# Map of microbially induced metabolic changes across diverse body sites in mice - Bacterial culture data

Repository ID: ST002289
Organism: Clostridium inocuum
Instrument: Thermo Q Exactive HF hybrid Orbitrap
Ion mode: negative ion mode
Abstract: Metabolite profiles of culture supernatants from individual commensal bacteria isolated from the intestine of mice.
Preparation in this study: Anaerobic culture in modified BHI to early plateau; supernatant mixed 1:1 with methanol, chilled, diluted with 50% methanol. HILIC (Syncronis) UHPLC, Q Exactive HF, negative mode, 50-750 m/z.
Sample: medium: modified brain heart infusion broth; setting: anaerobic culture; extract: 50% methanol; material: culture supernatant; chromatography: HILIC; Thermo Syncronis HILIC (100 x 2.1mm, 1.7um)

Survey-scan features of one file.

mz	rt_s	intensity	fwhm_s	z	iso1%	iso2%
327.905	381	1.9e4	27	-	-	-
724.869	382	8.8e4	8	1	16	-
688.830	382	6.3e4	22	-	-	-
538.879	382	3.5e4	18	-	-	-
248.886	382	2.7e4	14	-	-	-
698.862	382	2.2e4	8	-	-	-
625.244	382	1.6e4	7	-	-	-
706.849	382	1.5e4	4	-	-	-
462.181	382	1.3e4	17	-	-	-
632.921	382	1.0e4	13	-	-	-
670.039	382	1.0e4	13	-	-	-
422.936	382	2.5e4	6	-	-	-
732.856	382	2.0e4	6	-	-	-
564.934	382	1.5e4	15	-	-	-
266.937	382	1.5e4	24	-	-	-
674.854	382	1.1e4	16	-	-	-
357.009	382	9.3e3	6	-	-	-
279.108	383	6.3e4	6	1	17	-
355.957	383	2.5e4	22	-	-	-
424.934	383	1.1e4	7	-	-	-
332.999	383	9.9e3	7	-	-	-
250.963	384	9.4e4	20	-	-	-
489.269	384	9.0e4	6	1	25	-
318.950	384	7.5e4	21	-	-	-
401.911	384	4.6e4	22	-	-	-
557.256	384	3.8e4	6	1	25	-
395.892	384	3.2e4	23	-	-	-
287.970	384	3.1e4	26	-	-	-
428.959	384	2.9e4	22	-	-	-
606.867	384	2.5e4	16	-	-	-
657.885	384	2.2e4	7	-	-	-
146.908	384	1.6e4	6	-	-	-
690.875	384	1.1e4	8	-	-	-
463.879	384	1.0e4	23	-	-	-
234.100	384	1.0e4	6	-	-	-
740.843	384	8.3e4	13	1	11	-
182.976	384	3.9e4	23	-	-	-
690.828	384	9.8e3	16	-	-	-
113.989	385	2.6e4	24	-	-	-
673.859	385	2.0e4	15	1	31	-
664.869	385	1.9e4	9	-	-	-
399.090	385	1.0e4	17	-	-	-
606.873	386	1.1e4	15	-	-	-
112.993	386	3.2e4	5	-	-	-
112.995	386	3.0e4	6	-	-	-
180.927	386	2.0e4	9	-	-	-
418.879	387	2.3e4	20	-	-	-
734.824	387	1.5e4	12	-	-	-
542.244	387	1.3e4	4	-	-	-
229.118	387	1.0e4	6	-	-	-
402.905	387	5.0e4	22	1	12	-
614.824	387	3.0e4	24	-	-	-
402.911	387	1.8e4	22	-	-	-
556.046	387	1.6e4	22	-	-	-
460.880	387	1.1e4	22	-	-	-
259.915	387	1.1e4	13	-	-	-
532.863	387	1.0e4	13	-	-	-
266.931	388	5.9e4	24	-	-	-
112.977	388	3.3e4	3	-	-	-
112.993	388	2.7e4	12	-	-	-
112.995	388	2.6e4	3	-	-	-
594.840	388	1.7e4	6	-	-	-
181.018	388	1.5e4	3	-	-	-
435.892	388	1.3e4	10	-	-	-
491.931	388	1.3e4	15	-	-	-
182.873	389	3.1e4	15	-	-	-
112.977	389	2.7e4	7	-	-	-
367.905	389	2.2e4	26	-	-	-
352.161	389	1.5e4	4	-	-	-
274.888	389	1.3e4	11	-	-	-
212.064	389	1.1e4	4	-	-	-
391.207	389	1.1e4	7	-	-	-
181.881	389	9.6e3	15	-	-	-
352.085	389	2.6e4	30	-	-	-
112.964	389	2.2e4	3	-	-	-
432.855	389	1.9e4	15	-	-	-
144.077	389	1.1e4	6	-	-	-
94.980	390	4.4e4	4	-	-	-
192.928	390	4.2e4	6	-	-	-
636.816	390	2.4e4	21	-	-	-
306.156	390	2.3e4	4	-	-	-
152.977	390	1.9e4	6	-	-	-
334.924	390	1.7e4	23	-	-	-
162.967	390	1.2e4	5	-	-	-
251.802	390	1.1e4	27	-	-	-
84.990	391	9.1e4	19	-	-	-
280.907	391	9.0e4	17	-	-	-
112.665	391	1.6e4	5	-	-	-
368.178	391	1.5e4	12	-	-	-
113.307	391	1.4e4	6	-	-	-
625.333	391	1.2e4	12	-	-	-
444.933	391	1.2e4	22	-	-	-
562.811	391	9.9e3	14	-	-	-
300.191	391	4.3e4	10	-	-	-
112.995	391	2.2e4	3	-	-	-
198.944	391	1.5e4	21	-	-	-
194.891	391	1.5e4	26	-	-	-
219.983	391	1.4e4	28	-	-	-
630.798	391	1.1e4	8	-	-	-
349.897	391	9.5e3	14	-	-	-
478.850	392	5.1e4	18	-	-	-
488.059	392	3.2e4	24	1	14	-
123.911	392	3.2e4	8	-	-	-
279.133	392	3.0e4	5	-	-	-
568.829	392	2.7e4	13	-	-	-
704.804	392	1.7e4	21	-	-	-
376.946	392	1.5e4	28	-	-	-
486.866	393	2.7e4	21	-	-	-
500.842	393	2.5e4	13	-	-	-
327.133	393	1.7e4	6	-	-	-
364.868	393	1.4e4	12	-	-	-
347.121	393	1.2e4	3	-	-	-
350.892	393	2.2e4	22	-	-	-
284.098	393	1.7e4	14	-	-	-
112.977	394	3.1e4	5	-	-	-
426.836	394	1.2e4	12	-	-	-
179.055	394	3.4e4	8	-	-	-
190.842	394	1.2e4	12	-	-	-
123.911	395	3.3e4	5	-	-	-
112.995	395	2.8e4	5	-	-	-
268.176	395	2.6e4	6	-	-	-
112.978	395	2.5e4	11	-	-	-
165.902	395	1.1e4	15	-	-	-
189.931	395	1.1e4	13	-	-	-
466.077	396	6.7e4	27	1	15	8
281.110	396	6.6e4	5	1	15	-
192.928	396	3.9e4	6	-	-	-
112.975	396	2.5e4	3	-	-	-
349.098	396	2.3e4	5	-	-	-
282.905	396	1.3e4	15	-	-	-
550.038	396	1.3e4	13	-	-	-
504.033	396	1.1e4	16	-	-	-
172.985	396	1.0e4	10	-	-	-
494.824	396	9.7e3	16	-	-	-
112.963	396	7.7e4	3	-	-	-
420.072	396	3.6e4	26	-	-	-
112.993	396	3.1e4	8	-	-	-
112.977	396	2.9e4	4	-	-	-
534.064	396	2.6e4	25	-	-	-
482.051	396	2.0e4	15	-	-	-
397.244	396	1.6e4	19	-	-	-
417.085	396	1.6e4	5	-	-	-
602.052	396	1.5e4	24	-	-	-
98.906	396	1.4e4	12	-	-	-
314.182	396	1.3e4	4	-	-	-
192.928	398	4.1e4	3	-	-	-
112.978	398	2.4e4	3	-	-	-
112.995	398	2.3e4	3	-	-	-
112.977	398	2.0e4	7	-	-	-
261.123	398	9.4e4	5	1	16	-
329.110	398	3.4e4	3	-	-	-
226.799	398	2.6e4	11	-	-	-
397.097	398	1.3e4	3	-	-	-
390.879	399	7.4e4	2	-	-	-
324.888	399	4.4e4	2	-	-	-
316.873	399	4.3e4	3	-	-	-
376.902	399	4.2e4	2	-	-	-
256.901	399	4.2e4	3	-	-	-
248.886	399	4.1e4	4	-	-	-
226.801	399	3.9e4	13	-	-	-
228.797	399	1.6e4	8	-	-	-
318.870	399	1.6e4	3	-	-	-
250.883	399	1.6e4	6	-	-	-
136.909	400	9.2e4	17	-	-	-
182.896	400	7.3e4	19	-	-	-
292.805	400	6.5e4	14	-	-	-
120.927	400	6.0e4	15	-	-	-
102.937	400	2.6e4	3	-	-	-
305.069	400	1.0e4	2	-	-	-
181.837	400	9.2e4	4	-	-	-
247.111	400	6.5e4	5	-	-	-
138.906	400	2.7e4	8	-	-	-
265.849	400	2.4e4	2	-	-	-
92.921	400	2.0e4	2	-	-	-
310.776	400	1.6e4	12	-	-	-
92.933	400	1.5e4	8	-	-	-
94.918	400	1.3e4	2	-	-	-
297.099	400	1.2e4	4	-	-	-
220.813	400	1.1e4	2	-	-	-
460.646	401	9.4e4	9	-	-	-
458.649	401	8.8e4	7	-	-	-
170.854	401	6.7e4	7	-	-	-
382.719	401	6.1e4	9	-	-	-
520.601	401	5.4e4	7	-	-	-
516.607	401	4.9e4	9	-	-	-
594.533	401	3.4e4	8	-	-	-
456.651	401	3.3e4	9	-	-	-
220.797	401	3.0e4	6	-	-	-
448.666	401	2.9e4	9	-	-	-
464.640	401	2.5e4	7	-	-	-
261.812	401	2.4e4	4	-	-	-
590.539	401	2.4e4	2	-	-	-
222.794	401	1.8e4	6	-	-	-
338.710	401	1.7e4	5	-	-	-
497.675	401	1.4e4	3	-	-	-
199.751	401	1.3e4	6	-	-	-
159.844	401	1.2e4	9	-	-	-
548.555	401	1.2e4	5	-	-	-
160.827	401	1.2e4	4	-	-	-
162.824	401	1.1e4	4	-	-	-
620.544	401	1.1e4	4	-	-	-
298.750	401	7.1e4	7	-	-	-
358.706	401	5.7e4	7	-	-	-
418.661	401	5.0e4	7	-	-	-
446.669	401	5.0e4	9	-	-	-
474.622	401	3.4e4	7	-	-	-
356.709	401	3.3e4	6	-	-	-
242.789	401	2.8e4	7	-	-	-
478.616	401	2.7e4	9	-	-	-
420.658	401	2.6e4	7	-	-	-
406.681	401	2.5e4	7	-	-	-
348.723	401	2.1e4	7	-	-	-
240.792	401	1.8e4	7	-	-	-
336.713	401	1.6e4	7	-	-	-
564.582	401	1.6e4	8	-	-	-
569.879	401	1.4e4	8	-	-	-
538.572	401	1.3e4	9	-	-	-
453.693	401	1.2e4	2	-	-	-
263.844	401	1.2e4	2	-	-	-
511.920	401	1.1e4	8	-	-	-
316.721	401	1.1e4	6	-	-	-
125.873	402	9.3e4	8	-	-	-
378.033	402	9.2e4	10	1	12	73
444.672	402	9.0e4	10	-	-	-
346.726	402	7.9e4	7	-	-	-
404.684	402	7.3e4	7	-	-	-
214.835	402	7.2e4	9	-	-	-
388.710	402	6.5e4	9	-	-	-
502.630	402	5.8e4	10	-	-	-
576.562	402	4.8e4	9	-	-	-
416.664	402	3.9e4	7	-	-	-
290.764	402	2.5e4	4	-	-	-
506.624	402	2.4e4	9	-	-	-
211.873	402	2.2e4	5	-	-	-
184.831	402	2.1e4	4	-	-	-
362.700	402	1.9e4	8	-	-	-
451.965	402	1.8e4	4	-	-	-
177.859	402	1.7e4	5	-	-	-
182.833	402	1.7e4	7	-	-	-
472.625	402	1.5e4	6	-	-	-
178.858	402	1.5e4	4	-	-	-
199.856	402	1.4e4	5	-	-	-
96.939	402	1.3e4	5	-	-	-
572.568	402	1.3e4	7	-	-	-
170.855	402	1.2e4	7	-	-	-
174.860	402	1.1e4	4	-	-	-
213.870	402	1.1e4	4	-	-	-
244.786	402	1.1e4	5	-	-	-
555.902	402	9.9e3	9	-	-	-
228.812	403	9.1e4	7	-	-	-
136.861	403	5.6e4	8	-	-	-
217.029	403	5.6e4	7	-	-	-
156.877	403	5.4e4	8	-	-	-
360.703	403	4.7e4	7	-	-	-
82.972	403	4.3e4	5	-	-	-
476.619	403	4.2e4	7	-	-	-
534.578	403	3.5e4	7	-	-	-
574.565	403	3.4e4	9	-	-	-
532.581	403	2.8e4	7	-	-	-
332.749	403	2.6e4	8	-	-	-
164.874	403	2.6e4	5	-	-	-
414.667	403	2.3e4	7	-	-	-
390.707	403	2.1e4	9	-	-	-
218.799	403	2.0e4	9	-	-	-
480.614	403	1.9e4	4	-	-	-
92.007	403	1.7e4	7	-	-	-
453.962	403	1.7e4	9	-	-	-
382.027	403	1.4e4	13	-	-	-
472.671	403	1.3e4	4	-	-	-
356.181	403	1.3e4	8	-	-	-
80.974	403	9.4e4	9	-	-	-
442.675	403	7.6e4	9	-	-	-
302.744	403	6.7e4	7	-	-	-
518.604	403	6.5e4	9	-	-	-
500.633	403	5.9e4	9	-	-	-
462.643	403	5.7e4	9	-	-	-
398.693	403	5.2e4	9	-	-	-
112.897	403	4.9e4	7	-	-	-
578.559	403	4.2e4	9	-	-	-
592.536	403	3.2e4	8	-	-	-
536.575	403	2.7e4	7	-	-	-
164.796	403	2.5e4	5	-	-	-
119.946	403	2.5e4	14	-	-	-
514.610	403	2.2e4	9	-	-	-
304.741	403	2.2e4	7	-	-	-
580.556	403	2.1e4	10	-	-	-
322.935	403	1.8e4	4	-	-	-
138.859	403	1.8e4	7	-	-	-
180.859	403	1.8e4	8	-	-	-
230.809	403	1.7e4	10	-	-	-
582.553	403	1.5e4	4	-	-	-
434.635	403	1.3e4	6	-	-	-
618.547	403	9.9e3	9	-	-	-
205.840	403	9.4e3	6	-	-	-
352.761	404	3.8e4	13	-	-	-
221.902	404	3.8e4	10	-	-	-
440.678	404	3.4e4	9	-	-	-
354.758	404	3.3e4	12	-	-	-
215.867	404	3.2e4	5	-	-	-
562.585	404	3.1e4	9	-	-	-
410.719	404	3.1e4	7	-	-	-
452.703	404	2.7e4	4	-	-	-
522.598	404	2.7e4	7	-	-	-
558.591	404	2.6e4	9	-	-	-
350.763	404	2.5e4	11	-	-	-
147.044	404	2.3e4	4	-	-	-
412.716	404	2.2e4	10	-	-	-
92.922	404	2.0e4	9	-	-	-
634.521	404	1.9e4	8	-	-	-
200.047	404	1.8e4	4	-	-	-
394.006	404	1.8e4	5	-	-	-
92.935	404	1.7e4	6	-	-	-
596.530	404	1.7e4	7	-	-	-
650.495	404	1.4e4	5	-	-	-
368.734	404	1.4e4	5	-	-	-
176.888	404	1.3e4	5	-	-	-
279.987	404	1.3e4	3	-	-	-
177.912	404	1.3e4	9	-	-	-
608.510	404	1.3e4	6	-	-	-
94.919	404	1.3e4	7	-	-	-
497.943	404	1.2e4	11	-	-	-
455.860	404	1.1e4	5	-	-	-
551.908	404	1.1e4	6	-	-	-
492.593	404	1.0e4	5	-	-	-
222.029	404	9.2e4	6	-	-	-
94.907	404	7.7e4	5	-	-	-
437.988	404	5.2e4	9	-	-	-
234.847	404	4.2e4	14	-	-	-
112.963	404	4.2e4	5	-	-	-
560.588	404	4.0e4	9	-	-	-
274.791	404	3.9e4	9	-	-	-
299.971	404	3.3e4	4	-	-	-
454.700	404	2.7e4	9	-	-	-
499.202	404	2.6e4	4	-	-	-
553.905	404	2.2e4	7	-	-	-
310.000	404	2.2e4	4	-	-	-
326.909	404	1.9e4	4	-	-	-
470.674	404	1.9e4	11	-	-	-
248.032	404	1.6e4	6	-	-	-
439.985	404	1.6e4	7	-	-	-
414.713	404	1.2e4	10	-	-	-
356.755	404	1.2e4	4	-	-	-
94.932	404	1.2e4	7	-	-	-
632.523	404	1.1e4	7	-	-	-
182.856	404	1.0e4	5	-	-	-
422.655	404	9.6e3	6	-	-	-
160.804	405	9.0e4	6	-	-	-
504.627	405	4.8e4	10	-	-	-
291.940	405	4.0e4	6	-	-	-
435.991	405	4.0e4	10	-	-	-
300.045	405	3.7e4	6	-	-	-
394.745	405	3.2e4	10	-	-	-
495.946	405	3.1e4	9	-	-	-
290.016	405	2.4e4	6	-	-	-
324.911	405	2.2e4	2	-	-	-
493.949	405	2.0e4	9	-	-	-
321.074	405	2.0e4	11	-	-	-
286.139	405	1.7e4	12	-	-	-
92.920	405	1.5e4	11	-	-	-
652.492	405	1.4e4	7	-	-	-
358.003	405	1.1e4	10	-	-	-
289.943	406	5.9e4	6	-	-	-
183.847	406	5.7e4	5	-	-	-
185.844	406	3.1e4	5	-	-	-
296.064	406	2.7e4	6	-	-	-
636.518	406	2.0e4	9	-	-	-
164.875	406	1.7e4	5	-	-	-
302.149	406	1.6e4	4	-	-	-
238.841	406	1.6e4	14	-	-	-
197.859	406	1.2e4	4	-	-	-
301.969	406	1.2e4	3	-	-	-
195.861	406	1.1e4	4	-	-	-
168.875	406	1.1e4	15	-	-	-
396.003	406	9.7e3	4	-	-	-
298.061	406	9.5e3	5	-	-	-
92.944	406	7.8e4	4	-	-	-
162.800	406	5.7e4	4	-	-	-
94.908	406	5.5e4	4	-	-	-
160.880	406	5.5e4	4	-	-	-
94.942	406	5.4e4	4	-	-	-
113.008	406	3.7e4	3	-	-	-
84.009	406	3.1e4	11	-	-	-
164.796	406	1.8e4	6	-	-	-
217.864	406	1.5e4	7	-	-	-
120.928	406	1.4e4	14	-	-	-
694.476	406	9.7e3	9	-	-	-
204.042	407	2.4e4	6	-	-	-
279.108	407	7.2e4	5	-	-	-
334.790	407	5.1e4	13	-	-	-
236.844	407	4.0e4	14	-	-	-
296.799	407	3.5e4	14	-	-	-
360.792	407	2.5e4	7	-	-	-
392.748	407	2.1e4	12	-	-	-
468.677	407	2.1e4	12	-	-	-
489.269	407	1.7e4	7	-	-	-
164.909	407	1.7e4	15	-	-	-
272.080	407	1.5e4	4	-	-	-
306.828	407	1.5e4	10	-	-	-
456.697	407	1.5e4	9	-	-	-
480.703	407	1.1e4	6	-	-	-
